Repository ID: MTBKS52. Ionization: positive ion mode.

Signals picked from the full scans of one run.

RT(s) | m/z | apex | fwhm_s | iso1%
872 | 102.129 | 1.1e1 | 11 | -
872 | 183.959 | 9.1e0 | 7 | -
872 | 111.895 | 5.1e0 | 4 | -
872 | 636.627 | 4.5e0 | 3 | -
873 | 628.557 | 6.1e0 | 6 | -
873 | 597.623 | 5.1e0 | 5 | -
873 | 271.602 | 5.1e0 | 5 | -
873 | 541.536 | 3.0e0 | 3 | -
873 | 145.958 | 3.1e1 | 7 | -
873 | 536.516 | 8.1e0 | 3 | -
873 | 506.250 | 8.1e0 | 3 | -
873 | 548.515 | 5.1e0 | 5 | -
874 | 137.962 | 1.5e1 | 2 | -
874 | 578.558 | 8.1e0 | 5 | -
874 | 101.014 | 9.1e0 | 9 | -
875 | 604.579 | 6.1e0 | 3 | -
875 | 114.075 | 5.4e0 | 8 | -
875 | 284.916 | 2.4e1 | 3 | -
875 | 241.881 | 1.9e1 | 4 | -
875 | 112.962 | 9.1e0 | 3 | -
876 | 596.620 | 1.0e1 | 3 | -
876 | 304.974 | 1.0e1 | 5 | -
877 | 145.955 | 2.8e1 | 5 | -
877 | 101.506 | 1.4e1 | 6 | -
877 | 242.881 | 7.1e0 | 6 | -
877 | 182.186 | 7.1e0 | 5 | -
877 | 614.481 | 6.1e0 | 5 | -
877 | 284.909 | 3.0e1 | 4 | -
877 | 540.198 | 1.6e1 | 7 | -
877 | 538.531 | 1.5e1 | 7 | -
877 | 114.012 | 1.2e1 | 4 | -
878 | 100.955 | 1.1e1 | 6 | -
878 | 241.887 | 1.9e1 | 4 | -
879 | 182.964 | 3.7e1 | 3 | -
879 | 527.495 | 4.1e0 | 3 | -
879 | 448.254 | 3.4e1 | 12 | -
879 | 142.988 | 2.2e1 | 4 | -
879 | 144.981 | 1.4e1 | 4 | -
879 | 480.456 | 1.1e1 | 7 | -
879 | 117.956 | 7.3e0 | 7 | -
879 | 642.136 | 3.0e0 | 5 | -
880 | 606.581 | 1.1e1 | 3 | -
880 | 114.018 | 1.1e1 | 3 | -
880 | 532.494 | 1.0e1 | 4 | -
880 | 452.395 | 1.0e1 | 4 | -
880 | 664.700 | 4.1e0 | 4 | -
880 | 154.975 | 1.0e1 | 6 | -
880 | 542.200 | 8.7e0 | 4 | -
881 | 138.976 | 1.2e1 | 5 | -
881 | 602.554 | 6.1e0 | 2 | -
881 | 654.586 | 4.1e0 | 3 | -
881 | 646.620 | 9.1e0 | 5 | -
881 | 676.655 | 3.4e0 | 7 | -
882 | 145.959 | 3.0e1 | 6 | -
882 | 467.274 | 1.9e1 | 4 | -
882 | 506.470 | 1.2e1 | 5 | -
882 | 128.955 | 4.1e0 | 5 | -
882 | 539.194 | 3.8e1 | 7 | -
882 | 113.964 | 1.8e1 | 13 | -
882 | 101.007 | 9.1e0 | 6 | -
882 | 538.203 | 6.1e0 | 5 | -
883 | 223.985 | 3.3e1 | 4 | -
883 | 144.984 | 1.6e1 | 3 | -
883 | 927.250 | 1.3e1 | 5 | -
883 | 582.592 | 6.1e0 | 5 | -
883 | 654.326 | 1.4e1 | 3 | -
883 | 338.350 | 1.3e1 | 4 | -
883 | 240.884 | 7.1e0 | 6 | -
883 | 112.971 | 5.1e0 | 9 | -
884 | 541.196 | 3.2e1 | 4 | -
884 | 662.651 | 8.1e0 | 6 | -
884 | 188.977 | 6.1e0 | 4 | -
884 | 466.265 | 3.5e1 | 9 | -
884 | 245.882 | 2.9e1 | 6 | -
884 | 507.268 | 2.7e1 | 7 | -
884 | 286.909 | 1.7e1 | 6 | -
884 | 314.287 | 1.5e1 | 7 | -
884 | 449.260 | 1.4e1 | 3 | -
884 | 511.520 | 5.6e0 | 5 | -
885 | 537.180 | 1.2e1 | 6 | -
885 | 616.566 | 9.1e0 | 6 | -
885 | 149.027 | 8.1e0 | 3 | -
885 | 114.017 | 7.5e0 | 5 | -
885 | 284.918 | 3.2e1 | 5 | -
885 | 452.425 | 6.1e0 | 4 | -
886 | 145.955 | 3.2e1 | 5 | -
886 | 146.979 | 7.9e0 | 5 | -
886 | 576.551 | 1.1e1 | 8 | -
886 | 244.880 | 1.1e1 | 4 | -
887 | 165.987 | 2.0e1 | 6 | -
887 | 536.517 | 1.6e1 | 4 | -
887 | 484.482 | 1.1e1 | 5 | -
887 | 542.195 | 1.0e1 | 5 | -
887 | 549.515 | 9.1e0 | 4 | -
887 | 448.260 | 3.2e1 | 5 | -
887 | 110.020 | 2.3e1 | 4 | -
887 | 101.510 | 1.6e1 | 4 | -
887 | 508.473 | 1.1e1 | 7 | -
887 | 540.433 | 9.8e0 | 5 | -
888 | 606.603 | 1.5e1 | 5 | -
888 | 313.915 | 1.4e1 | 5 | -
888 | 512.517 | 9.1e0 | 4 | -
888 | 632.588 | 7.5e0 | 4 | -
888 | 110.518 | 5.1e0 | 5 | -
889 | 270.093 | 2.8e1 | 3 | -
889 | 538.532 | 2.1e1 | 4 | -
889 | 506.272 | 1.6e1 | 5 | -
889 | 636.654 | 1.3e1 | 5 | -
889 | 592.588 | 1.1e1 | 5 | -
889 | 258.910 | 7.1e0 | 5 | -
889 | 623.633 | 4.3e0 | 6 | -
889 | 467.276 | 2.6e1 | 6 | -
889 | 478.452 | 8.1e0 | 3 | -
889 | 493.473 | 4.1e0 | 3 | -
890 | 494.466 | 1.4e1 | 5 | -
890 | 247.881 | 1.0e1 | 4 | -
890 | 114.012 | 9.8e0 | 3 | -
890 | 311.260 | 2.9e1 | 6 | -
891 | 562.531 | 1.6e1 | 4 | -
891 | 526.504 | 1.1e1 | 3 | -
891 | 399.302 | 6.1e0 | 6 | -
892 | 618.600 | 1.2e1 | 4 | -
892 | 505.257 | 3.8e1 | 3 | 29
892 | 101.509 | 2.7e1 | 4 | -
892 | 508.483 | 1.5e1 | 5 | -
892 | 622.611 | 1.3e1 | 5 | -
892 | 199.182 | 4.1e0 | 5 | -
893 | 270.094 | 2.1e1 | 4 | -
893 | 467.282 | 1.3e1 | 5 | -
893 | 548.510 | 1.1e1 | 4 | -
893 | 240.895 | 1.0e1 | 5 | -
894 | 142.988 | 3.1e1 | 6 | -
894 | 482.469 | 1.7e1 | 3 | -
894 | 182.187 | 1.2e1 | 4 | -
894 | 102.126 | 1.2e1 | 7 | -
894 | 543.202 | 1.0e1 | 4 | -
894 | 154.965 | 7.1e0 | 5 | -
894 | 103.958 | 7.1e0 | 9 | -
896 | 113.963 | 2.4e1 | 7 | -
896 | 494.822 | 1.6e1 | 6 | -
896 | 564.548 | 1.4e1 | 9 | -
896 | 128.956 | 9.1e0 | 7 | -
896 | 246.881 | 7.5e0 | 4 | -
896 | 453.777 | 1.9e1 | 4 | -
896 | 526.526 | 1.4e1 | 4 | -
896 | 470.480 | 1.3e1 | 5 | -
897 | 125.975 | 1.1e1 | 5 | -
897 | 111.788 | 7.1e0 | 4 | -
897 | 117.961 | 1.9e1 | 4 | -
897 | 493.472 | 1.4e1 | 5 | -
897 | 561.537 | 6.6e0 | 5 | -
898 | 541.208 | 2.7e1 | 12 | -
898 | 644.614 | 1.3e1 | 5 | -
898 | 142.988 | 3.0e1 | 6 | -
899 | 207.021 | 8.1e0 | 5 | -
899 | 928.235 | 7.1e0 | 5 | -
899 | 358.829 | 5.2e0 | 5 | -
899 | 550.525 | 1.8e1 | 13 | -
899 | 112.968 | 1.1e1 | 4 | -
900 | 578.576 | 2.0e1 | 4 | -
900 | 536.512 | 2.0e1 | 7 | -
900 | 109.518 | 1.0e1 | 7 | -
900 | 466.416 | 7.7e0 | 4 | -
900 | 171.153 | 6.1e0 | 3 | -
900 | 100.958 | 2.2e1 | 6 | -
900 | 648.652 | 1.8e1 | 4 | -
900 | 602.555 | 1.4e1 | 4 | -
900 | 484.479 | 1.0e1 | 7 | -
901 | 494.804 | 2.0e1 | 4 | -
901 | 632.616 | 1.6e1 | 2 | -
901 | 111.639 | 5.3e0 | 5 | -
901 | 670.611 | 5.1e0 | 5 | -
901 | 524.514 | 2.3e1 | 4 | -
901 | 509.494 | 1.6e1 | 4 | -
901 | 102.128 | 1.6e1 | 2 | -
901 | 593.585 | 1.1e1 | 4 | -
901 | 554.450 | 9.1e0 | 5 | -
902 | 650.674 | 1.3e1 | 12 | -
902 | 256.911 | 2.5e1 | 5 | -
902 | 480.465 | 1.5e1 | 5 | -
902 | 101.962 | 1.3e1 | 9 | -
903 | 592.576 | 2.0e1 | 4 | -
903 | 581.590 | 9.1e0 | 8 | -
903 | 510.503 | 2.3e1 | 3 | -
903 | 562.521 | 1.4e1 | 8 | -
904 | 137.964 | 1.6e1 | 8 | -
904 | 716.212 | 6.1e0 | 6 | -
904 | 113.964 | 2.4e1 | 4 | -
904 | 100.964 | 1.6e1 | 6 | -
904 | 110.973 | 9.0e0 | 9 | -
904 | 112.143 | 4.1e0 | 4 | -
905 | 453.779 | 2.5e1 | 3 | -
905 | 240.894 | 1.2e1 | 3 | -
905 | 100.251 | 5.1e0 | 4 | -
906 | 546.518 | 2.0e1 | 4 | -
906 | 560.530 | 1.8e1 | 4 | -
906 | 207.021 | 1.1e1 | 5 | -
906 | 574.541 | 1.6e1 | 2 | -
906 | 102.126 | 1.2e1 | 7 | -
906 | 196.000 | 9.1e0 | 5 | -
906 | 339.336 | 7.1e0 | 7 | -
907 | 313.278 | 3.8e1 | 7 | -
907 | 634.637 | 2.5e1 | 6 | -
907 | 286.908 | 2.4e1 | 3 | -
907 | 525.527 | 1.3e1 | 4 | -
907 | 565.555 | 1.2e1 | 5 | -
907 | 112.094 | 9.1e0 | 5 | -
907 | 659.631 | 7.6e0 | 3 | -
907 | 573.511 | 7.1e0 | 4 | -
907 | 624.634 | 1.7e1 | 6 | -
907 | 622.618 | 1.6e1 | 5 | -
907 | 124.963 | 1.3e1 | 5 | -
908 | 338.349 | 2.5e1 | 3 | -
908 | 552.545 | 2.0e1 | 3 | -
908 | 163.986 | 1.6e1 | 7 | -
908 | 113.515 | 1.5e1 | 8 | -
908 | 467.283 | 1.2e1 | 6 | -
908 | 169.977 | 8.1e0 | 5 | -
908 | 188.980 | 1.1e1 | 4 | -
908 | 658.633 | 9.1e0 | 5 | -
909 | 142.992 | 3.8e1 | 7 | -
909 | 113.969 | 3.0e1 | 4 | -
909 | 604.580 | 1.7e1 | 8 | -
910 | 338.342 | 2.7e1 | 6 | -
910 | 522.506 | 1.9e1 | 5 | -
910 | 716.190 | 1.3e1 | 5 | -
910 | 149.025 | 8.1e0 | 4 | -
910 | 548.509 | 2.2e1 | 7 | -
910 | 137.968 | 1.9e1 | 5 | -
910 | 102.131 | 1.8e1 | 4 | -
910 | 500.511 | 1.4e1 | 6 | -
911 | 674.640 | 9.1e0 | 6 | -
911 | 564.543 | 2.6e1 | 7 | -
911 | 580.579 | 2.3e1 | 6 | -
911 | 103.958 | 1.5e1 | 4 | -
912 | 111.762 | 8.1e0 | 4 | -
912 | 578.560 | 3.0e1 | 14 | -
912 | 534.499 | 2.4e1 | 5 | -
912 | 314.902 | 1.2e1 | 3 | -
913 | 100.960 | 2.8e1 | 4 | -
913 | 568.571 | 1.9e1 | 4 | -
913 | 537.520 | 1.1e1 | 5 | -
913 | 300.886 | 7.1e0 | 3 | -
913 | 142.989 | 3.8e1 | 5 | -
913 | 562.530 | 2.0e1 | 4 | -
913 | 532.476 | 1.8e1 | 4 | -
913 | 928.251 | 1.5e1 | 3 | -
913 | 156.990 | 1.4e1 | 3 | -
914 | 453.790 | 3.9e1 | 5 | -
914 | 101.010 | 3.7e1 | 28 | -
914 | 567.573 | 1.4e1 | 5 | -
914 | 125.972 | 1.1e1 | 5 | -
914 | 131.530 | 7.5e0 | 7 | -
914 | 113.965 | 2.9e1 | 23 | -
914 | 619.593 | 1.6e1 | 5 | -
914 | 102.504 | 1.3e1 | 4 | -
914 | 170.092 | 8.6e0 | 5 | -
915 | 246.880 | 1.6e1 | 5 | -
915 | 645.650 | 5.1e0 | 5 | -
915 | 165.993 | 3.7e1 | 12 | -
915 | 286.911 | 2.6e1 | 5 | -
915 | 518.475 | 1.8e1 | 4 | -
915 | 113.515 | 1.6e1 | 6 | -
915 | 666.662 | 1.1e1 | 4 | -
916 | 494.809 | 2.4e1 | 5 | -
916 | 224.991 | 1.6e1 | 5 | -
916 | 114.016 | 3.1e1 | 29 | -
916 | 536.508 | 2.4e1 | 5 | -
916 | 560.516 | 2.2e1 | 4 | -
916 | 604.559 | 2.0e1 | 4 | -
916 | 124.961 | 1.5e1 | 5 | -
916 | 147.959 | 1.0e1 | 6 | -
917 | 142.993 | 3.2e1 | 5 | -
917 | 508.472 | 2.0e1 | 3 | -
917 | 525.508 | 1.5e1 | 4 | -
917 | 565.538 | 1.4e1 | 4 | -
917 | 485.293 | 1.0e1 | 6 | -
917 | 623.636 | 9.4e0 | 4 | -
917 | 241.883 | 3.3e1 | 6 | -
917 | 103.960 | 1.7e1 | 8 | -
917 | 637.656 | 1.0e1 | 6 | -
918 | 594.589 | 2.3e1 | 3 | -
918 | 618.590 | 2.2e1 | 4 | -
918 | 520.482 | 1.8e1 | 3 | -
918 | 600.553 | 1.4e1 | 3 | -
918 | 484.484 | 1.3e1 | 6 | -
918 | 313.281 | 2.9e1 | 4 | -
918 | 608.603 | 2.5e1 | 4 | -
918 | 606.598 | 2.4e1 | 4 | -
918 | 313.906 | 1.9e1 | 6 | -
918 | 581.576 | 1.2e1 | 6 | -
918 | 187.984 | 1.2e1 | 6 | -
918 | 124.088 | 9.1e0 | 5 | -
919 | 141.958 | 3.9e1 | 9 | -
919 | 338.343 | 3.3e1 | 6 | -
919 | 536.513 | 2.7e1 | 4 | -
919 | 686.674 | 1.6e1 | 3 | -
919 | 603.569 | 9.9e0 | 4 | -
919 | 146.982 | 3.0e1 | 27 | -
919 | 102.126 | 2.0e1 | 12 | -
919 | 178.991 | 1.5e1 | 3 | -
919 | 568.570 | 1.4e1 | 3 | -
920 | 165.989 | 3.3e1 | 7 | -
920 | 616.574 | 1.3e1 | 4 | -
920 | 508.490 | 2.0e1 | 3 | -
920 | 537.518 | 1.9e1 | 4 | -
920 | 113.519 | 1.8e1 | 9 | -
920 | 137.966 | 1.7e1 | 8 | -
920 | 609.615 | 1.3e1 | 5 | -
920 | 109.520 | 1.1e1 | 3 | -
920 | 112.430 | 7.2e0 | 6 | -
920 | 451.786 | 7.1e0 | 7 | -
921 | 634.615 | 2.4e1 | 8 | -
921 | 645.631 | 1.6e1 | 3 | -
921 | 507.266 | 3.5e1 | 17 | -
921 | 482.475 | 1.8e1 | 4 | -
921 | 581.592 | 1.6e1 | 6 | -
921 | 541.546 | 1.4e1 | 5 | -
921 | 525.519 | 1.2e1 | 5 | -
921 | 619.599 | 1.1e1 | 4 | -
921 | 561.520 | 1.0e1 | 4 | -
922 | 606.590 | 2.6e1 | 3 | -
922 | 532.485 | 1.5e1 | 5 | -
922 | 149.021 | 1.1e1 | 6 | -
922 | 562.533 | 3.8e1 | 9 | -
922 | 550.531 | 3.7e1 | 13 | -
923 | 576.551 | 2.6e1 | 4 | -
923 | 592.572 | 2.4e1 | 6 | -
923 | 630.573 | 2.2e1 | 5 | -
923 | 927.226 | 1.9e1 | 5 | -
923 | 656.605 | 1.3e1 | 6 | -
923 | 124.970 | 9.1e0 | 5 | -
923 | 511.516 | 8.8e0 | 4 | -
923 | 470.469 | 7.1e0 | 5 | -
923 | 613.528 | 6.6e0 | 5 | -
923 | 221.994 | 6.1e0 | 5 | -
923 | 614.461 | 5.8e0 | 4 | -
923 | 102.130 | 1.7e1 | 9 | -
923 | 105.956 | 8.1e0 | 3 | -
924 | 142.990 | 3.5e1 | 6 | -
924 | 664.683 | 1.6e1 | 8 | -
924 | 195.999 | 7.1e0 | 4 | -
924 | 560.519 | 2.8e1 | 7 | -
924 | 256.914 | 1.9e1 | 4 | -
924 | 646.614 | 1.7e1 | 5 | -
924 | 167.991 | 1.1e1 | 8 | -
924 | 438.401 | 6.9e0 | 5 | -
925 | 634.629 | 2.9e1 | 8 | -
925 | 552.544 | 2.9e1 | 16 | -
925 | 117.963 | 2.2e1 | 8 | -
925 | 100.957 | 1.8e1 | 5 | -
925 | 715.203 | 2.6e1 | 5 | -
925 | 551.540 | 1.8e1 | 7 | -
925 | 600.545 | 1.5e1 | 4 | -
925 | 102.506 | 1.1e1 | 15 | -
925 | 102.093 | 8.1e0 | 7 | -
926 | 608.613 | 2.6e1 | 2 | -
926 | 140.957 | 2.1e1 | 3 | -
926 | 497.474 | 1.1e1 | 6 | -
926 | 655.584 | 6.1e0 | 3 | -
926 | 536.516 | 3.3e1 | 10 | -
926 | 101.008 | 3.3e1 | 5 | -
926 | 548.512 | 3.1e1 | 10 | -
926 | 576.544 | 2.7e1 | 3 | -
926 | 496.481 | 2.1e1 | 5 | -
926 | 595.589 | 1.6e1 | 9 | -
927 | 165.993 | 3.1e1 | 9 | -
927 | 526.533 | 2.1e1 | 5 | -
927 | 577.545 | 2.0e1 | 3 | -
927 | 492.441 | 1.0e1 | 8 | -
927 | 620.607 | 2.1e1 | 5 | -
927 | 103.958 | 1.9e1 | 6 | -
927 | 586.528 | 1.6e1 | 3 | -
928 | 524.505 | 3.5e1 | 4 | -
928 | 622.614 | 3.1e1 | 4 | -
928 | 590.562 | 2.7e1 | 12 | -
928 | 534.501 | 2.6e1 | 5 | -
928 | 602.550 | 2.0e1 | 4 | -
928 | 631.596 | 1.7e1 | 3 | -
928 | 149.027 | 1.4e1 | 5 | -
928 | 535.486 | 1.4e1 | 6 | -
928 | 678.682 | 1.3e1 | 11 | -
928 | 170.094 | 1.0e1 | 7 | -
928 | 704.692 | 8.1e0 | 4 | -
928 | 284.914 | 3.9e1 | 2 | -
928 | 610.620 | 2.7e1 | 5 | -
928 | 568.567 | 2.6e1 | 3 | -
928 | 540.529 | 2.4e1 | 5 | -
928 | 544.493 | 1.3e1 | 4 | -
929 | 715.187 | 2.0e1 | 4 | -
929 | 511.496 | 1.4e1 | 5 | -
929 | 112.086 | 1.3e1 | 18 | -
929 | 643.623 | 9.1e0 | 2 | -
929 | 111.771 | 6.7e0 | 5 | -
930 | 101.509 | 3.0e1 | 6 | -
930 | 574.539 | 2.8e1 | 5 | -
930 | 117.958 | 1.4e1 | 3 | -
930 | 680.674 | 1.2e1 | 6 | -
930 | 125.968 | 9.1e0 | 7 | -
930 | 422.368 | 5.1e0 | 4 | -
